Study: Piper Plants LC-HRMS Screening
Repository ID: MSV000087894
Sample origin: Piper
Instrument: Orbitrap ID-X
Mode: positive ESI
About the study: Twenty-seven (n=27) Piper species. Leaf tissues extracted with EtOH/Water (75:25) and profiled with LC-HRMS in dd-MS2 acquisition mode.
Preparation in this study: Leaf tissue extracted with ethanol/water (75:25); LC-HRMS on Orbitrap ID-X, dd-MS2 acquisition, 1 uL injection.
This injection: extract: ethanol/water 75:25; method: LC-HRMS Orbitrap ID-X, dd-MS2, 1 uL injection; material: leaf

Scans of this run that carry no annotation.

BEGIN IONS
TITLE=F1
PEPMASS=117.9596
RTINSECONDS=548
58.0650 100
59.0728 64
END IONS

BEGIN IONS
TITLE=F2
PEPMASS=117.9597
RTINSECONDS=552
58.0650 100
59.0728 64
END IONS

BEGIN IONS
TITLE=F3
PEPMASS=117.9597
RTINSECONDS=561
58.0651 100
59.0729 64
END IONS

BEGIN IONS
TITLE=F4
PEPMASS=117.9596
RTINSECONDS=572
58.0653 100
59.0731 64
END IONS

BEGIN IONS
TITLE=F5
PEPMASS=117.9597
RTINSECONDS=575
58.0649 100
59.0728 63
END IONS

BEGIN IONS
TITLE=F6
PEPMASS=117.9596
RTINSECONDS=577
58.0653 100
59.0731 62
END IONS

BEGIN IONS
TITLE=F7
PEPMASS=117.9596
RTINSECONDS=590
58.0650 100
59.0728 64
END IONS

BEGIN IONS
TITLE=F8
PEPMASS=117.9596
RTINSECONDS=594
58.0650 100
59.0728 65
END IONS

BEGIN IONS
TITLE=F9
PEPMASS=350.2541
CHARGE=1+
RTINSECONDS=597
87.0622 25
91.0208 17
105.0727 52
109.0313 15
115.0937 77
133.1042 100
135.0834 18
143.0887 37
171.1201 32
312.1612 8
END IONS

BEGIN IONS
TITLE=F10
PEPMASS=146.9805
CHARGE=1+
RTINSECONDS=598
64.9271 100
79.0540 5
105.9537 8
123.9643 11
END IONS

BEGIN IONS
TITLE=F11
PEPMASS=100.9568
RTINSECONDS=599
58.0286 8
59.0320 5
59.0603 100
60.0443 32
END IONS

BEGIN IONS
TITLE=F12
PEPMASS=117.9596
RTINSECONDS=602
58.0650 100
59.0728 62
END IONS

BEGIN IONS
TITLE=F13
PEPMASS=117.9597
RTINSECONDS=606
58.0650 100
59.0728 65
END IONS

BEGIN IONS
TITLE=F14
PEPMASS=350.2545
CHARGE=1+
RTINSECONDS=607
87.0629 29
91.0212 13
105.0735 49
109.0321 21
115.0944 84
133.1051 100
135.0845 25
143.0896 46
156.1220 9
171.1211 42
END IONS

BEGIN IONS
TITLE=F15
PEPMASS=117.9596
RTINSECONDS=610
58.0653 100
59.0732 63
END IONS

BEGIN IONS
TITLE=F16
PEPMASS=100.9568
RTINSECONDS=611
58.0286 8
59.0603 100
60.0443 27
82.0257 4
END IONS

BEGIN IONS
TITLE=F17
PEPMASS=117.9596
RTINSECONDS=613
58.0650 100
59.0728 65
END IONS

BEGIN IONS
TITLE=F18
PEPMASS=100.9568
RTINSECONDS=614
58.0290 8
59.0322 4
59.0606 100
60.0446 34
END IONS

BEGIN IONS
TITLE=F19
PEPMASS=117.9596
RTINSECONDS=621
58.0650 100
59.0728 61
END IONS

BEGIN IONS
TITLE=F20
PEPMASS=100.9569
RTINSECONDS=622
56.0577 4
58.0286 7
59.0603 100
60.0443 27
END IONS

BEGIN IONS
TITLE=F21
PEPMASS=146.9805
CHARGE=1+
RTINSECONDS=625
64.9271 100
79.0540 5
105.9537 13
123.9643 8
END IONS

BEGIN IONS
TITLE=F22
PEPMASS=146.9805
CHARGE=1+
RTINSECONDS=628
64.9271 100
79.0540 4
105.9537 12
123.9642 6
END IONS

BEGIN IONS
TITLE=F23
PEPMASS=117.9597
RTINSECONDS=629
58.0650 100
59.0728 64
76.9328 3
END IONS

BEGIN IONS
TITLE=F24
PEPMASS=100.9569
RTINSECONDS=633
58.0289 5
59.0603 100
60.0443 27
END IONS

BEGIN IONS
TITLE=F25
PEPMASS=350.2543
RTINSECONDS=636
87.0623 23
91.0209 13
105.0729 48
107.0517 6
109.0313 17
115.0936 80
133.1043 100
135.0836 19
143.0886 42
171.1200 35
END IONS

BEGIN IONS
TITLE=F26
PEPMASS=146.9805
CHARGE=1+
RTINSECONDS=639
64.9271 100
79.0540 4
105.9536 13
123.9642 6
END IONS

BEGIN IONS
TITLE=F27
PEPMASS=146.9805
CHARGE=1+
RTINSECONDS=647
64.9270 100
79.0540 4
105.9536 8
123.9642 11
END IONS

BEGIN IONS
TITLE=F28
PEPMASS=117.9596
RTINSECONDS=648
58.0650 100
59.0728 60
END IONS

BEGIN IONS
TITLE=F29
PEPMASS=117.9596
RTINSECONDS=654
58.0650 100
59.0728 62
END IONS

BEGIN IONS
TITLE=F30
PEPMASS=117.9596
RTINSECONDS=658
58.0650 100
59.0728 63
END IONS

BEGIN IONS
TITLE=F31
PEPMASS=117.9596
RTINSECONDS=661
58.0649 100
59.0727 63
END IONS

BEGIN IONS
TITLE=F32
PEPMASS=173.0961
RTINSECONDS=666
55.9346 100
72.9374 13
73.9453 7
90.9480 10
113.9642 5
114.9721 6
128.9515 11
130.0785 15
158.0735 16
173.0975 5
END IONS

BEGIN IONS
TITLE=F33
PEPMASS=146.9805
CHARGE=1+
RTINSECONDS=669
64.9275 100
79.0546 3
105.9543 12
123.9650 6
END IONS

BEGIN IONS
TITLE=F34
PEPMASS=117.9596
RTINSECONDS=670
58.0650 100
59.0728 62
END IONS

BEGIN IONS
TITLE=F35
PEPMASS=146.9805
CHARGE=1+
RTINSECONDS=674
64.9271 100
79.0540 3
105.9536 13
123.9642 6
END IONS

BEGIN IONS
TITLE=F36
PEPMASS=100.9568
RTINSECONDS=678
58.0285 7
59.0602 100
60.0442 31
END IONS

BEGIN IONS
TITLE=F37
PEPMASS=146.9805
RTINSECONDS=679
64.9271 100
79.0540 3
105.9536 12
123.9642 6
END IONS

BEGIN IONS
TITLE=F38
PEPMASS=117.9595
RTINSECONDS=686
58.0650 100
59.0728 66
END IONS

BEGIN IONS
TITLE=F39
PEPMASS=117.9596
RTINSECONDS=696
58.0650 100
59.0729 65
END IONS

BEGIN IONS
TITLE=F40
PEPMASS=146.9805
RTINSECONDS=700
64.9271 100
105.9536 12
123.9642 7
END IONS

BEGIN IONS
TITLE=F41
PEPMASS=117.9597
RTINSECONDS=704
58.0650 100
59.0728 64
END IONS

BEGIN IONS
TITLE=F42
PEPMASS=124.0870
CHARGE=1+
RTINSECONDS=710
64.9273 7
83.0607 25
96.0446 8
124.0876 100
END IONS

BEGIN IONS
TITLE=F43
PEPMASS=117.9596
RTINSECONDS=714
58.0650 100
59.0728 63
END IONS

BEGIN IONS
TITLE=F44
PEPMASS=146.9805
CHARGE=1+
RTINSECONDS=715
64.9271 100
79.0540 3
105.9537 13
123.9643 7
END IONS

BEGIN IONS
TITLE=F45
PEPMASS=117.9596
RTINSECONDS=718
58.0653 100
59.0732 64
END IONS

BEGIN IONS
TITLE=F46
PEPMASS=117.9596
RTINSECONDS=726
58.0650 100
59.0728 65
76.9328 3
END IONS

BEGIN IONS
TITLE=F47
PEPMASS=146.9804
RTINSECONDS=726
64.9270 100
79.0540 3
105.9536 13
123.9642 6
END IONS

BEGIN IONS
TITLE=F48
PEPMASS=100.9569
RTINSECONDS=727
58.0287 4
59.0602 100
60.0442 24
END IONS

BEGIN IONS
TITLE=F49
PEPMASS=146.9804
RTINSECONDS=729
64.9270 100
105.9536 13
123.9642 6
END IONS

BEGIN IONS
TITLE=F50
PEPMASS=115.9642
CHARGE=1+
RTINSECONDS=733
58.0650 100
59.0729 66
76.9329 4
END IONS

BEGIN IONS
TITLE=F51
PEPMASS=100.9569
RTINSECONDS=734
58.0286 5
59.0602 100
60.0442 21
END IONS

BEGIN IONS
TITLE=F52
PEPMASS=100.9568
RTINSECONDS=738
58.0288 5
59.0602 100
60.0442 23
END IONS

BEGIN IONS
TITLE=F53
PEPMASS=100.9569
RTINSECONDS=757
59.0602 100
60.0443 25
END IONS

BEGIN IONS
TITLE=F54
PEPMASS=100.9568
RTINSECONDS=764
58.0286 4
59.0602 100
60.0442 24
END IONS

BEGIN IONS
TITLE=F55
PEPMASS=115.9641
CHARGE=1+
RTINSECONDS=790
58.0650 100
59.0728 66
76.9328 4
END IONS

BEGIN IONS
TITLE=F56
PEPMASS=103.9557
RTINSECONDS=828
58.0650 33
60.0806 37
60.9575 7
62.9289 100
END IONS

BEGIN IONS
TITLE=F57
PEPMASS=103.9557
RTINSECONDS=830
58.0650 35
60.0806 44
60.9577 7
62.9289 100
END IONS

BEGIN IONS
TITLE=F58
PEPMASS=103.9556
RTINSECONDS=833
58.0650 31
60.0806 51
60.9576 10
62.9288 100
END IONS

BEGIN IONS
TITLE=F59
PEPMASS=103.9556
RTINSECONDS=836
56.0497 5
58.0653 38
60.0810 46
62.9293 100
END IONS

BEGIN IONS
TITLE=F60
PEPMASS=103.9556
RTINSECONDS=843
58.0650 32
60.0806 49
62.9289 100
END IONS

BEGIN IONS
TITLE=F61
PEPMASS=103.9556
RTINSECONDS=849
58.0650 32
60.0806 43
60.9574 6
62.9289 100
END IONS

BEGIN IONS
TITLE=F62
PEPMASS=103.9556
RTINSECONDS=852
54.9807 5
58.0650 37
60.0806 38
62.9289 100
END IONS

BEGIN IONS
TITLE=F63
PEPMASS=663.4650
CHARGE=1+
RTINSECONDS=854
277.8425 4
439.2080 10
495.2693 20
663.4703 100
END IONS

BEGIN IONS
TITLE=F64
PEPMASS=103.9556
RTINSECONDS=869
58.0649 36
60.0806 59
62.9288 100
END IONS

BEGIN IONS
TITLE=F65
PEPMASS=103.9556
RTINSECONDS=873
58.0649 25
60.0805 44
62.9288 100
75.8954 4
END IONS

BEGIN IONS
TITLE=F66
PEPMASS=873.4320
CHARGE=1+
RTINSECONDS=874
200.9686 14
225.0422 12
300.9521 27
313.2733 59
314.9677 47
335.2572 15
338.9668 20
356.9774 23
374.9885 100
410.1963 11
END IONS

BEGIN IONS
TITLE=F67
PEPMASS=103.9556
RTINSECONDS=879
58.0650 29
60.0806 49
62.9288 100
END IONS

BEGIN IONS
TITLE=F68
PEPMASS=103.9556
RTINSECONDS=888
58.0650 32
60.0807 71
62.9289 100
END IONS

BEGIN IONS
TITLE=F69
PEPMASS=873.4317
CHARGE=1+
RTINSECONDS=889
200.9687 13
225.0418 12
300.9520 23
313.2737 59
314.9678 45
335.2583 11
338.9675 20
356.9784 26
374.9885 100
410.1942 11
END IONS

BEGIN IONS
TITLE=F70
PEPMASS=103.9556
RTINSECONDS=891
58.0650 28
60.0806 68
62.9288 100
90.0587 4
END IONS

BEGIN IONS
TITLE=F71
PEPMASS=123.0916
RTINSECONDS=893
55.0541 6
67.0415 5
67.0540 5
79.0541 5
80.0492 3
80.0574 6
81.0696 6
82.0649 32
108.0682 2
123.0915 100
END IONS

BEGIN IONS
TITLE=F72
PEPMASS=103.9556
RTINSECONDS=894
58.0650 31
60.0806 63
62.9289 100
98.8982 4
END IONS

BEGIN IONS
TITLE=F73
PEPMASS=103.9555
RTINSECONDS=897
58.0653 31
59.0733 5
60.0810 66
62.9292 100
END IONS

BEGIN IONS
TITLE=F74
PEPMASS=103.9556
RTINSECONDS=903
56.0495 5
58.0650 32
60.0806 57
62.9289 100
END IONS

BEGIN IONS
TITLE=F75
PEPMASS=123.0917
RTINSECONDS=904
55.0541 6
67.0414 4
67.0541 3
79.0540 5
80.0493 3
80.0574 5
81.0696 6
82.0649 31
108.0681 2
123.0915 100
END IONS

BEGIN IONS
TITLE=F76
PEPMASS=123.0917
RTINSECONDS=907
55.0541 7
67.0414 5
67.0540 3
79.0540 5
80.0492 3
80.0573 5
81.0696 4
82.0649 31
108.0681 2
123.0915 100
END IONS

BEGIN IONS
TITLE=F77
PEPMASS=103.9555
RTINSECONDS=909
56.0494 7
58.0649 37
60.0806 72
62.9288 100
END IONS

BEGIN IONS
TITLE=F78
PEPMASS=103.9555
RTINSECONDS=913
58.0650 31
60.0806 77
62.9289 100
101.9698 5
END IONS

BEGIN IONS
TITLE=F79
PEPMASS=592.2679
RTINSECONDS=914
459.2189 100
460.2264 25
461.2356 6
491.2473 11
492.2542 8
519.2405 21
532.2502 9
533.2554 75
577.2440 7
592.2696 28
END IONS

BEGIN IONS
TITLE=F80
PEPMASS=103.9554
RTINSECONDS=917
56.0498 5
58.0653 40
60.0810 80
62.9293 100
END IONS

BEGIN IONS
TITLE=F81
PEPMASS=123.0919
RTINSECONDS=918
55.0541 6
67.0414 4
67.0540 3
79.0540 5
80.0491 3
80.0573 5
81.0696 5
82.0649 30
108.0681 3
123.0914 100
END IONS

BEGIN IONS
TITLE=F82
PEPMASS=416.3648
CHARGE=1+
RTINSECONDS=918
150.0673 25
151.0751 100
152.0827 10
164.0830 4
191.1063 24
416.3634 3
END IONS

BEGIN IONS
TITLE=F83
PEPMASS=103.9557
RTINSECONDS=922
56.0494 4
58.0651 34
60.0807 77
62.9289 100
END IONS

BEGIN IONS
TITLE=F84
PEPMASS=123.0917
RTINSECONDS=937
55.0541 6
67.0415 5
67.0540 3
79.0540 4
80.0492 3
80.0574 6
81.0696 3
82.0649 31
108.0680 3
123.0915 100
END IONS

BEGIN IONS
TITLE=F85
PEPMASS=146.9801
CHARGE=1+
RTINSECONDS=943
64.9270 100
79.0540 3
105.9536 8
123.9642 12
END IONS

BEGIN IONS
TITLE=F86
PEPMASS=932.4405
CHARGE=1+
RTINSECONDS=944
117.0095 19
119.0850 100
181.0257 16
333.1245 16
393.1456 88
433.1772 24
439.1058 23
493.2137 22
511.2235 49
557.1834 43
END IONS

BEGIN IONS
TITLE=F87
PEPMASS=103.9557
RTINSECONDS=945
56.0495 7
58.0653 30
60.0810 94
62.9293 100
END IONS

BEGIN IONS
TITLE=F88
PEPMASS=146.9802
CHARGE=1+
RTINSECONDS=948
64.9270 100
79.0540 3
105.9536 9
123.9642 11
END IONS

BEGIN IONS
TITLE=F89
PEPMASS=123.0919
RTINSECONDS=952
55.0541 5
67.0415 5
67.0541 3
79.0541 5
80.0492 2
80.0574 6
81.0697 3
82.0650 32
108.0681 3
123.0915 100
END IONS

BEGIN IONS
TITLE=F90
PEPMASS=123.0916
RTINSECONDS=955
55.0541 6
67.0414 5
67.0540 3
79.0540 5
80.0492 3
80.0573 5
81.0697 4
82.0649 31
108.0679 3
123.0915 100
END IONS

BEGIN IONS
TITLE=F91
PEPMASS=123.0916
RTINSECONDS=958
55.0541 5
67.0415 5
67.0540 3
79.0540 5
80.0492 3
80.0574 5
81.0696 3
82.0649 31
108.0680 3
123.0915 100
END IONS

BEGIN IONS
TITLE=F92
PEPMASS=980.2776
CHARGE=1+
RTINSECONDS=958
149.0446 74
221.0845 62
225.0430 58
239.0947 47
281.0515 54
285.0102 39
299.0618 100
341.0180 38
355.0694 36
359.0282 94
END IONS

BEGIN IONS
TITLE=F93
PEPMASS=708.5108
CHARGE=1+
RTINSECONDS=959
383.1469 4
439.2107 24
495.1891 3
495.2737 100
551.3376 40
607.4011 7
END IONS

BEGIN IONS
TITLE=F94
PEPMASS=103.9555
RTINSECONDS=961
56.0494 6
58.0650 22
60.0806 83
62.9288 100
END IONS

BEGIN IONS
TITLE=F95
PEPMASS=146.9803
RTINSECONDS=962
64.9271 100
79.0541 4
105.9536 13
123.9643 6
END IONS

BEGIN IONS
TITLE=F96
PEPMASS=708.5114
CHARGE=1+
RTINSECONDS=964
383.1482 5
439.2114 27
495.1893 4
495.2745 100
551.3384 38
607.4020 8
END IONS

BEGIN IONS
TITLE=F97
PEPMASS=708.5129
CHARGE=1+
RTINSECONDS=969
383.1476 5
439.2109 26
495.2739 100
551.3377 40
607.4016 6
END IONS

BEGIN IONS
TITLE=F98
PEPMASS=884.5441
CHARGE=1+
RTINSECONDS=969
473.1980 25
474.2063 16
506.2322 9
517.2242 13
533.2193 48
545.2191 100
546.2271 10
547.2350 62
605.2407 47
606.2484 33
END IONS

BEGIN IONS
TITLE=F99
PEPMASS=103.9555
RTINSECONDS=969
56.0494 5
58.0650 24
60.0806 100
62.9289 76
END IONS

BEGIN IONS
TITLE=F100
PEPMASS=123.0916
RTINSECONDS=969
55.0541 5
67.0415 5
67.0540 2
79.0541 4
80.0574 5
81.0697 3
82.0650 32
108.0682 3
108.0762 2
123.0916 100
END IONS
